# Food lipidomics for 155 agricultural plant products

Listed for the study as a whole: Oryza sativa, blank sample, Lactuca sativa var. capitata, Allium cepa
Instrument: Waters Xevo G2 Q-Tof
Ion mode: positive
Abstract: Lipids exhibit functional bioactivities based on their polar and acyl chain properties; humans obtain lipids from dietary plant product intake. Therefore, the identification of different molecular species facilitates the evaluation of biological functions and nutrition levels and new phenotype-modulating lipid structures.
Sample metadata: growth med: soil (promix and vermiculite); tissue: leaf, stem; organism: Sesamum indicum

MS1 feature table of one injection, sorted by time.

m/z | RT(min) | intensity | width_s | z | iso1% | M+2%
170.126 | 3.36 | 5.2e2 | 4 | - | - | -
171.146 | 3.36 | 3.8e2 | 6 | - | - | -
611.457 | 3.36 | 3.5e2 | 6 | - | - | -
799.587 | 3.36 | 3.4e2 | 7 | - | - | -
1322.939 | 3.39 | 1.5e3 | 6 | - | - | -
1322.530 | 3.39 | 1.3e3 | 6 | - | - | -
756.545 | 3.39 | 5.8e2 | 10 | - | - | -
609.457 | 3.39 | 5.7e2 | 12 | - | - | -
190.961 | 3.39 | 4.5e2 | 17 | - | - | -
1325.935 | 3.39 | 4.5e2 | 6 | - | - | -
970.563 | 3.42 | 1.6e3 | 7 | - | - | -
969.566 | 3.42 | 1.3e3 | 7 | - | - | -
714.503 | 3.42 | 8.0e2 | 9 | - | - | -
167.030 | 3.42 | 4.8e2 | 8 | - | - | -
832.604 | 3.42 | 4.6e2 | 10 | - | - | -
279.149 | 3.42 | 4.1e2 | 11 | - | - | -
413.800 | 3.47 | 1.6e3 | 8 | 2 | 52 | -
399.351 | 3.47 | 6.3e2 | 9 | - | - | -
806.554 | 3.50 | 1.6e3 | 13 | - | - | -
786.520 | 3.50 | 1.0e3 | 11 | - | - | -
786.568 | 3.50 | 7.4e2 | 16 | - | - | -
391.283 | 3.57 | 9.1e2 | 24 | - | - | -
969.634 | 3.57 | 5.3e2 | 15 | - | - | -
599.482 | 3.61 | 1.4e3 | 18 | - | - | -
820.557 | 3.64 | 1.7e3 | 10 | - | - | -
849.569 | 3.64 | 1.3e3 | 13 | - | - | -
810.549 | 3.68 | 1.5e3 | 19 | - | - | -
1582.071 | 3.68 | 3.0e2 | 20 | - | - | -
822.556 | 3.71 | 1.7e3 | 15 | - | - | -
772.543 | 3.71 | 1.4e3 | 20 | - | - | -
586.427 | 3.71 | 6.8e2 | 15 | - | - | -
333.264 | 3.75 | 8.4e2 | 19 | - | - | -
785.533 | 3.83 | 3.5e2 | 9 | - | - | -
1462.026 | 3.86 | 1.4e3 | 8 | - | - | -
600.506 | 3.86 | 1.4e3 | 13 | - | - | -
1490.030 | 3.86 | 1.3e3 | 21 | - | - | -
840.573 | 3.86 | 1.0e3 | 13 | - | - | -
1468.072 | 3.90 | 1.2e3 | 13 | - | - | -
790.555 | 3.90 | 1.0e3 | 10 | - | - | -
713.504 | 3.90 | 5.8e2 | 17 | - | - | -
809.560 | 3.93 | 1.5e3 | 19 | - | - | -
1463.039 | 4.00 | 1.6e3 | 9 | - | - | -
337.274 | 4.00 | 1.5e3 | 7 | - | - | -
1531.075 | 4.00 | 1.5e3 | 11 | - | - | -
842.616 | 4.04 | 9.1e2 | 15 | - | - | -
783.737 | 4.04 | 5.8e2 | 11 | - | - | -
149.022 | 4.04 | 3.1e2 | 17 | - | - | -
1543.088 | 4.08 | 9.1e2 | 17 | - | - | -
603.532 | 4.08 | 5.8e2 | 11 | - | - | -
1419.044 | 4.11 | 9.7e2 | 8 | - | - | -
601.520 | 4.15 | 1.4e3 | 6 | - | - | -
1521.121 | 4.15 | 7.5e2 | 17 | - | - | -
758.223 | 4.18 | 6.0e2 | 9 | - | - | -
1488.100 | 4.18 | 5.4e2 | 13 | - | - | -
619.503 | 4.22 | 1.2e3 | 22 | - | - | -
794.590 | 4.22 | 6.4e2 | 15 | - | - | -
852.593 | 4.22 | 6.2e2 | 26 | - | - | -
1448.085 | 4.25 | 1.6e3 | 9 | - | - | -
1484.042 | 4.29 | 1.1e3 | 17 | - | - | -
779.533 | 4.29 | 1.1e3 | 15 | - | - | -
1485.077 | 4.29 | 1.0e3 | 17 | - | - | -
1566.164 | 4.29 | 9.2e2 | 17 | - | - | -
188.959 | 4.29 | 7.3e2 | 46 | - | - | -
1499.098 | 4.33 | 1.5e3 | 15 | - | - | -
688.492 | 4.33 | 1.5e3 | 32 | - | - | -
689.492 | 4.33 | 1.1e3 | 15 | - | - | -
604.541 | 4.33 | 9.3e2 | 6 | - | - | -
738.586 | 4.33 | 7.4e2 | 8 | - | - | -
828.595 | 4.33 | 6.8e2 | 13 | - | - | -
784.424 | 4.36 | 1.7e3 | 22 | - | - | -
843.642 | 4.36 | 1.6e3 | 13 | - | - | -
603.525 | 4.36 | 1.3e3 | 13 | - | - | -
1526.150 | 4.36 | 1.1e3 | 17 | - | - | -
791.639 | 4.36 | 7.0e2 | 15 | - | - | -
1533.153 | 4.36 | 3.8e2 | 19 | - | - | -
975.682 | 4.39 | 1.2e3 | 8 | - | - | -
920.647 | 4.43 | 6.6e2 | 9 | - | - | -
391.289 | 4.43 | 5.4e2 | 21 | - | - | -
761.740 | 4.43 | 4.3e2 | 15 | - | - | -
607.514 | 4.46 | 3.3e2 | 15 | - | - | -
827.628 | 4.46 | 3.0e2 | 11 | - | - | -
553.442 | 4.50 | 8.6e2 | 28 | - | - | -
170.132 | 4.50 | 5.2e2 | 26 | - | - | -
921.513 | 4.54 | 7.9e2 | 26 | - | - | -
868.647 | 4.54 | 7.6e2 | 13 | - | - | -
1521.176 | 4.54 | 3.3e2 | 19 | - | - | -
790.609 | 4.57 | 1.4e3 | 10 | - | - | -
826.626 | 4.57 | 1.2e3 | 6 | - | - | -
896.667 | 4.57 | 6.4e2 | 8 | - | - | -
836.610 | 4.57 | 4.7e2 | 19 | - | - | -
845.644 | 4.61 | 1.1e3 | 8 | - | - | -
844.631 | 4.61 | 8.2e2 | 14 | - | - | -
778.536 | 4.64 | 1.1e3 | 25 | - | - | -
786.416 | 4.64 | 9.6e2 | 6 | - | - | -
598.487 | 4.64 | 7.8e2 | 14 | - | - | -
779.549 | 4.68 | 9.6e2 | 14 | - | - | -
190.959 | 4.68 | 8.2e2 | 14 | - | - | -
842.588 | 4.68 | 7.6e2 | 16 | - | - | -
1001.697 | 4.68 | 6.8e2 | 8 | - | - | -
597.476 | 4.68 | 5.6e2 | 25 | - | - | -
718.520 | 4.68 | 5.0e2 | 6 | - | - | -
446.381 | 4.68 | 4.9e2 | 21 | - | - | -
171.150 | 4.68 | 3.3e2 | 66 | - | - | -
605.536 | 4.68 | 2.9e2 | 10 | - | - | -
965.699 | 4.71 | 5.7e2 | 8 | - | - | -
793.551 | 4.71 | 4.8e2 | 6 | - | - | -
688.482 | 4.74 | 8.0e2 | 20 | - | - | -
691.511 | 4.74 | 7.6e2 | 22 | - | - | -
391.282 | 4.74 | 6.2e2 | 20 | - | - | -
427.376 | 4.78 | 3.5e2 | 26 | - | - | -
947.596 | 4.78 | 3.0e2 | 22 | - | - | -
656.609 | 4.81 | 1.5e3 | 8 | - | - | -
637.546 | 4.81 | 1.2e3 | 8 | - | - | -
812.493 | 4.81 | 9.0e2 | 18 | - | - | -
949.588 | 4.81 | 4.4e2 | 15 | - | - | -
842.671 | 4.84 | 1.2e3 | 15 | - | - | -
843.663 | 4.84 | 1.0e3 | 16 | - | - | -
802.603 | 4.84 | 7.1e2 | 15 | - | - | -
870.682 | 4.84 | 4.3e2 | 18 | - | - | -
871.673 | 4.84 | 3.8e2 | 20 | - | - | -
639.493 | 4.88 | 1.6e3 | 9 | - | - | -
917.545 | 4.88 | 1.4e3 | 9 | - | - | -
811.594 | 4.88 | 1.1e3 | 13 | - | - | -
391.289 | 4.88 | 8.6e2 | 14 | - | - | -
169.136 | 4.88 | 4.4e2 | 32 | - | - | -
900.622 | 4.88 | 3.6e2 | 11 | - | - | -
901.549 | 4.91 | 1.5e3 | 11 | - | - | -
111.093 | 4.91 | 3.5e2 | 27 | - | - | -
890.523 | 4.95 | 1.2e3 | 12 | - | - | -
170.130 | 4.95 | 6.8e2 | 22 | - | - | -
818.667 | 4.99 | 1.6e3 | 7 | - | - | -
661.561 | 4.99 | 1.1e3 | 8 | - | - | -
691.519 | 4.99 | 6.1e2 | 11 | - | - | -
391.275 | 4.99 | 5.3e2 | 12 | - | - | -
836.609 | 4.99 | 4.4e2 | 16 | - | - | -
843.691 | 4.99 | 3.3e2 | 20 | - | - | -
828.642 | 5.01 | 1.4e3 | 12 | - | - | -
917.557 | 5.01 | 8.9e2 | 9 | 1 | 66 | -
648.561 | 5.01 | 7.4e2 | 12 | - | - | -
149.930 | 5.01 | 5.1e2 | 20 | - | - | -
598.442 | 5.01 | 3.7e2 | 13 | - | - | -
736.574 | 5.04 | 9.5e2 | 9 | - | - | -
778.545 | 5.04 | 9.1e2 | 22 | - | - | -
685.537 | 5.04 | 5.9e2 | 7 | - | - | -
844.605 | 5.04 | 5.5e2 | 16 | - | - | -
989.693 | 5.07 | 7.1e2 | 9 | - | - | -
775.598 | 5.07 | 6.4e2 | 11 | - | - | -
149.023 | 5.07 | 5.5e2 | 22 | - | - | -
597.461 | 5.07 | 3.1e2 | 20 | - | - | -
923.559 | 5.10 | 1.3e3 | 10 | - | - | -
840.635 | 5.10 | 1.2e3 | 15 | - | - | -
714.509 | 5.10 | 8.3e2 | 23 | - | - | -
712.491 | 5.10 | 7.1e2 | 24 | - | - | -
841.628 | 5.10 | 6.3e2 | 10 | - | - | -
339.282 | 5.10 | 4.5e2 | 32 | - | - | -
599.436 | 5.10 | 3.5e2 | 9 | - | - | -
599.478 | 5.10 | 3.3e2 | 27 | - | - | -
601.523 | 5.14 | 1.6e3 | 14 | - | - | -
889.562 | 5.14 | 1.6e3 | 10 | - | - | -
781.563 | 5.14 | 6.4e2 | 8 | - | - | -
919.586 | 5.14 | 3.6e2 | 10 | - | - | -
569.432 | 5.17 | 1.5e3 | 33 | - | - | -
1463.991 | 5.26 | 5.8e2 | 10 | 1 | 117 | -
925.543 | 5.28 | 7.1e2 | 13 | - | - | -
799.593 | 5.31 | 9.4e2 | 17 | - | - | -
568.424 | 5.31 | 7.9e2 | 13 | - | - | -
188.958 | 5.31 | 5.7e2 | 27 | - | - | -
799.632 | 5.31 | 5.0e2 | 23 | - | - | -
550.412 | 5.31 | 3.2e2 | 17 | - | - | -
790.627 | 5.35 | 1.4e3 | 19 | 1 | 50 | -
445.365 | 5.35 | 1.2e3 | 10 | - | - | -
785.587 | 5.35 | 1.0e3 | 10 | - | - | -
147.932 | 5.35 | 8.4e2 | 35 | - | - | -
868.656 | 5.35 | 7.4e2 | 13 | - | - | -
830.671 | 5.38 | 8.7e2 | 23 | - | - | -
1011.595 | 5.38 | 7.4e2 | 9 | - | - | -
874.561 | 5.38 | 2.9e2 | 19 | - | - | -
690.510 | 5.42 | 8.3e2 | 19 | - | - | -
626.574 | 5.42 | 6.8e2 | 17 | - | - | -
879.678 | 5.42 | 6.5e2 | 11 | - | - | -
149.023 | 5.42 | 6.5e2 | 11 | - | - | -
1013.616 | 5.42 | 5.8e2 | 9 | - | - | -
688.485 | 5.42 | 5.4e2 | 15 | - | - | -
170.130 | 5.42 | 5.3e2 | 45 | - | - | -
716.510 | 5.42 | 3.9e2 | 16 | - | - | -
991.615 | 5.46 | 1.3e3 | 18 | - | - | -
149.930 | 5.46 | 6.8e2 | 33 | - | - | -
171.150 | 5.46 | 4.7e2 | 43 | - | - | -
567.405 | 5.46 | 3.9e2 | 15 | - | - | -
715.514 | 5.46 | 3.7e2 | 19 | - | - | -
621.544 | 5.49 | 1.2e3 | 9 | - | - | -
391.272 | 5.49 | 5.3e2 | 18 | - | - | -
650.565 | 5.49 | 4.2e2 | 13 | - | - | -
991.576 | 5.49 | 3.3e2 | 17 | - | - | -
395.361 | 5.49 | 2.9e2 | 13 | - | - | -
427.372 | 5.49 | 2.9e2 | 17 | - | - | -
341.304 | 5.53 | 1.1e3 | 9 | - | - | -
597.427 | 5.53 | 8.2e2 | 11 | - | - | -
680.610 | 5.53 | 6.1e2 | 19 | - | - | -
698.662 | 5.53 | 6.0e2 | 14 | - | - | -
391.290 | 5.53 | 5.2e2 | 18 | - | - | -
951.599 | 5.56 | 1.3e3 | 9 | - | - | -
757.562 | 5.56 | 9.8e2 | 43 | - | - | -
690.485 | 5.56 | 5.3e2 | 18 | - | - | -
1024.740 | 5.59 | 8.0e2 | 9 | - | - | -
425.797 | 5.61 | 6.5e2 | 16 | - | - | -
717.522 | 5.61 | 3.3e2 | 25 | - | - | -
850.603 | 5.61 | 2.7e2 | 15 | - | - | -
896.720 | 5.63 | 6.6e2 | 11 | - | - | -
712.488 | 5.63 | 5.1e2 | 11 | - | - | -
111.092 | 5.63 | 5.0e2 | 10 | - | - | -
1045.756 | 5.63 | 4.2e2 | 14 | - | - | -
689.491 | 5.63 | 3.6e2 | 23 | - | - | -
183.149 | 5.63 | 3.6e2 | 10 | - | - | -
783.558 | 5.66 | 7.0e2 | 14 | - | - | -
975.702 | 5.66 | 6.9e2 | 6 | - | - | -
781.537 | 5.66 | 6.1e2 | 21 | - | - | -
1050.768 | 5.66 | 5.9e2 | 6 | - | - | -
445.361 | 5.69 | 1.3e3 | 6 | - | - | -
946.557 | 5.69 | 3.5e2 | 6 | - | - | -
979.748 | 5.71 | 1.3e3 | 8 | - | - | -
1555.322 | 5.71 | 1.2e3 | 5 | 1 | 51 | -
704.619 | 5.71 | 8.5e2 | 7 | - | - | -
783.589 | 5.71 | 6.0e2 | 7 | - | - | -
536.441 | 5.71 | 4.6e2 | 8 | - | - | -
611.490 | 5.71 | 2.9e2 | 14 | - | - | -
848.582 | 5.71 | 2.7e2 | 16 | - | - | -
757.550 | 5.73 | 1.4e3 | 28 | - | - | -
555.448 | 5.73 | 4.9e2 | 21 | - | - | -
916.722 | 5.73 | 2.8e2 | 10 | - | - | -
665.609 | 5.75 | 1.3e3 | 8 | - | - | -
1046.763 | 5.75 | 8.8e2 | 6 | - | - | -
876.723 | 5.75 | 8.2e2 | 8 | - | - | -
705.611 | 5.75 | 6.7e2 | 6 | - | - | -
874.574 | 5.75 | 4.3e2 | 16 | - | - | -
647.557 | 5.77 | 8.0e2 | 8 | - | - | -
1000.748 | 5.77 | 7.5e2 | 11 | 1 | 60 | -
977.740 | 5.77 | 6.7e2 | 6 | - | - | -
1004.757 | 5.77 | 6.4e2 | 12 | - | - | -
980.756 | 5.77 | 5.7e2 | 10 | - | - | -
1048.778 | 5.77 | 4.3e2 | 14 | - | - | -
629.550 | 5.77 | 2.7e2 | 12 | - | - | -
188.959 | 5.80 | 5.7e2 | 14 | - | - | -
575.501 | 5.80 | 4.5e2 | 38 | - | - | -
734.565 | 5.80 | 3.0e2 | 16 | - | - | -
536.511 | 5.80 | 2.7e2 | 14 | - | - | -
812.604 | 5.83 | 1.1e3 | 18 | - | - | -
780.577 | 5.83 | 6.5e2 | 17 | - | - | -
1058.740 | 5.83 | 4.9e2 | 6 | - | - | -
692.639 | 5.83 | 4.7e2 | 12 | - | - | -
1093.790 | 5.83 | 4.5e2 | 12 | - | - | -
668.585 | 5.88 | 1.1e3 | 10 | - | - | -
690.509 | 5.88 | 8.3e2 | 17 | - | - | -
781.547 | 5.88 | 7.2e2 | 14 | - | - | -
707.628 | 5.88 | 6.6e2 | 9 | - | - | -
895.548 | 5.88 | 6.4e2 | 39 | 1 | 44 | -
804.647 | 5.88 | 4.0e2 | 14 | - | - | -
128.109 | 5.88 | 3.7e2 | 21 | - | - | -
1026.779 | 5.88 | 3.2e2 | 12 | - | - | -
554.448 | 5.91 | 8.7e2 | 7 | - | - | -
430.375 | 5.91 | 5.1e2 | 11 | - | - | -
567.451 | 5.91 | 4.2e2 | 13 | - | - | -
837.698 | 5.93 | 1.5e3 | 8 | - | - | -
1047.794 | 5.93 | 8.3e2 | 12 | 1 | 32 | -
535.504 | 5.93 | 5.7e2 | 9 | - | - | -
719.632 | 5.93 | 4.8e2 | 6 | - | - | -
190.960 | 5.93 | 4.8e2 | 29 | - | - | -
611.476 | 5.93 | 4.7e2 | 16 | - | - | -
111.092 | 5.93 | 4.1e2 | 22 | - | - | -
759.584 | 5.96 | 1.2e3 | 13 | - | - | -
1046.806 | 5.96 | 7.7e2 | 12 | - | - | -
896.680 | 5.96 | 7.2e2 | 22 | - | - | -
712.477 | 5.96 | 7.2e2 | 18 | - | - | -
874.592 | 5.96 | 7.1e2 | 10 | - | - | -
169.135 | 5.96 | 4.8e2 | 12 | - | - | -
908.716 | 5.96 | 4.4e2 | 17 | - | - | -
568.456 | 5.96 | 3.9e2 | 8 | - | - | -
151.121 | 5.96 | 3.7e2 | 17 | - | - | -
697.476 | 5.96 | 3.4e2 | 16 | - | - | -
840.637 | 5.98 | 1.3e3 | 16 | - | - | -
980.745 | 5.98 | 1.2e3 | 6 | - | - | -
724.674 | 5.98 | 1.1e3 | 9 | - | - | -
845.674 | 5.98 | 1.0e3 | 14 | - | - | -
407.274 | 5.98 | 8.9e2 | 8 | - | - | -
716.522 | 5.98 | 5.4e2 | 55 | - | - | -
610.475 | 5.98 | 3.8e2 | 14 | - | - | -
199.171 | 5.98 | 3.2e2 | 24 | - | - | -
902.535 | 6.01 | 9.9e2 | 6 | - | - | -
1429.876 | 6.01 | 7.2e2 | 13 | - | - | -
169.132 | 6.01 | 5.7e2 | 19 | - | - | -
129.103 | 6.01 | 3.6e2 | 20 | - | - | -
1002.765 | 6.03 | 1.4e3 | 5 | - | - | -
783.631 | 6.03 | 9.6e2 | 14 | - | - | -
815.696 | 6.03 | 8.6e2 | 9 | - | - | -
714.506 | 6.03 | 8.3e2 | 26 | 1 | 42 | -
425.791 | 6.03 | 5.8e2 | 9 | - | - | -
149.934 | 6.03 | 5.0e2 | 24 | - | - | -
885.564 | 6.03 | 3.8e2 | 8 | - | - | -
871.273 | 6.09 | 1.5e3 | 12 | - | - | -
784.653 | 6.09 | 1.1e3 | 15 | 1 | 52 | -
882.715 | 6.09 | 7.1e2 | 15 | - | - | -
873.317 | 6.09 | 4.7e2 | 14 | - | - | -
363.269 | 6.09 | 4.7e2 | 18 | - | - | -
871.039 | 6.09 | 3.9e2 | 13 | - | - | -
874.029 | 6.09 | 3.5e2 | 13 | - | - | -
873.911 | 6.11 | 1.1e3 | 12 | - | - | -
976.761 | 6.11 | 1.0e3 | 10 | - | - | -
873.172 | 6.11 | 7.2e2 | 12 | - | - | -
594.277 | 6.11 | 6.3e2 | 14 | - | - | -
631.563 | 6.11 | 5.4e2 | 10 | - | - | -
876.545 | 6.11 | 4.6e2 | 14 | - | - | -
929.634 | 6.11 | 3.6e2 | 22 | - | - | -
877.578 | 6.11 | 2.8e2 | 16 | - | - | -
814.611 | 6.14 | 6.2e2 | 18 | - | - | -
873.212 | 6.14 | 4.7e2 | 9 | - | - | -
798.649 | 6.17 | 9.9e2 | 11 | - | - | -
760.590 | 6.20 | 9.1e2 | 14 | - | - | -
824.678 | 6.20 | 7.9e2 | 8 | - | - | -
815.636 | 6.20 | 4.9e2 | 14 | - | - | -
786.588 | 6.20 | 4.3e2 | 12 | - | - | -
580.557 | 6.20 | 3.1e2 | 15 | - | - | -
909.520 | 6.20 | 3.1e2 | 21 | - | - | -
427.368 | 6.20 | 2.8e2 | 16 | - | - | -
1048.810 | 6.24 | 1.3e3 | 11 | - | - | -
165.128 | 6.24 | 9.3e2 | 11 | - | - | -
884.719 | 6.24 | 7.4e2 | 6 | - | - | -
1489.896 | 6.24 | 5.9e2 | 13 | - | - | -
739.691 | 6.24 | 5.7e2 | 8 | - | - | -
427.303 | 6.27 | 1.6e3 | 12 | - | - | -
1460.953 | 6.27 | 1.6e3 | 11 | - | - | -
593.277 | 6.30 | 1.1e3 | 16 | - | - | -
781.556 | 6.30 | 4.6e2 | 13 | - | - | -
882.744 | 6.33 | 1.0e3 | 9 | - | - | -
690.502 | 6.33 | 8.9e2 | 37 | 1 | 42 | -
610.574 | 6.33 | 6.8e2 | 7 | - | - | -
845.672 | 6.33 | 5.0e2 | 7 | - | - | -
916.553 | 6.33 | 4.9e2 | 8 | - | - | -
554.375 | 6.33 | 4.4e2 | 12 | - | - | -
814.654 | 6.33 | 2.9e2 | 18 | - | - | -
425.798 | 6.36 | 9.5e2 | 21 | - | - | -
338.338 | 6.36 | 3.8e2 | 13 | - | - | -
760.581 | 6.39 | 9.2e2 | 15 | 1 | 39 | -
551.427 | 6.39 | 7.7e2 | 21 | - | - | -
780.525 | 6.39 | 7.0e2 | 9 | - | - | -
568.440 | 6.39 | 4.3e2 | 12 | - | - | -
128.107 | 6.39 | 3.7e2 | 15 | - | - | -
914.760 | 6.40 | 1.1e3 | 9 | 1 | 46 | -
780.540 | 6.40 | 9.1e2 | 26 | 1 | 54 | -
784.578 | 6.40 | 8.6e2 | 21 | - | - | -
894.534 | 6.40 | 7.3e2 | 17 | - | - | -
780.046 | 6.40 | 3.3e2 | 11 | - | - | -
700.603 | 6.42 | 1.0e3 | 6 | - | - | -
748.608 | 6.42 | 7.5e2 | 6 | - | - | -
812.607 | 6.42 | 5.4e2 | 8 | - | - | -
580.566 | 6.42 | 5.1e2 | 12 | - | - | -
426.808 | 6.42 | 3.4e2 | 23 | - | - | -
563.538 | 6.44 | 1.3e3 | 15 | 1 | 37 | -
933.602 | 6.44 | 1.2e3 | 5 | - | - | -
1029.774 | 6.44 | 4.5e2 | 7 | - | - | -
785.660 | 6.45 | 1.6e3 | 8 | - | - | -
169.131 | 6.45 | 6.3e2 | 21 | - | - | -
875.518 | 6.45 | 5.4e2 | 10 | - | - | -
583.485 | 6.45 | 4.0e2 | 6 | - | - | -
461.363 | 6.45 | 3.8e2 | 8 | - | - | -
868.658 | 6.45 | 3.5e2 | 8 | - | - | -
789.610 | 6.45 | 3.3e2 | 8 | - | - | -
844.533 | 6.45 | 3.1e2 | 9 | - | - | -
577.510 | 6.45 | 3.1e2 | 9 | - | - | -
582.465 | 6.47 | 1.2e3 | 5 | - | - | -
383.361 | 6.47 | 9.6e2 | 4 | - | - | -
1050.804 | 6.47 | 8.4e2 | 7 | - | - | -
945.741 | 6.47 | 7.8e2 | 6 | 1 | 45 | -
170.129 | 6.47 | 6.9e2 | 29 | - | - | -
848.733 | 6.47 | 6.6e2 | 11 | - | - | -
826.702 | 6.47 | 4.8e2 | 10 | - | - | -
726.673 | 6.47 | 4.0e2 | 8 | - | - | -
759.581 | 6.47 | 3.9e2 | 5 | - | - | -
151.125 | 6.47 | 3.5e2 | 6 | - | - | -
581.459 | 6.48 | 1.6e3 | 5 | - | - | -
685.614 | 6.48 | 1.0e3 | 5 | - | - | -
782.615 | 6.48 | 9.4e2 | 12 | - | - | -
747.580 | 6.48 | 6.4e2 | 8 | - | - | -
851.675 | 6.48 | 5.7e2 | 6 | - | - | -
149.929 | 6.48 | 4.7e2 | 9 | - | - | -
702.640 | 6.48 | 4.4e2 | 6 | - | - | -
716.519 | 6.48 | 4.3e2 | 5 | - | - | -
170.123 | 6.48 | 3.2e2 | 11 | - | - | -
426.305 | 6.48 | 2.8e2 | 14 | - | - | -
1464.986 | 6.50 | 1.1e3 | 9 | - | - | -
646.598 | 6.50 | 7.6e2 | 8 | - | - | -
786.601 | 6.50 | 6.9e2 | 21 | - | - | -
896.701 | 6.50 | 5.3e2 | 9 | - | - | -
414.301 | 6.50 | 4.9e2 | 14 | - | - | -
714.511 | 6.50 | 4.6e2 | 14 | - | - | -
582.442 | 6.51 | 5.9e2 | 5 | - | - | -
1446.937 | 6.52 | 6.7e2 | 6 | - | - | -
825.692 | 6.52 | 6.3e2 | 6 | - | - | -
190.954 | 6.52 | 5.9e2 | 10 | - | - | -
1051.816 | 6.52 | 5.2e2 | 8 | 1 | 33 | -
766.630 | 6.52 | 4.6e2 | 6 | - | - | -
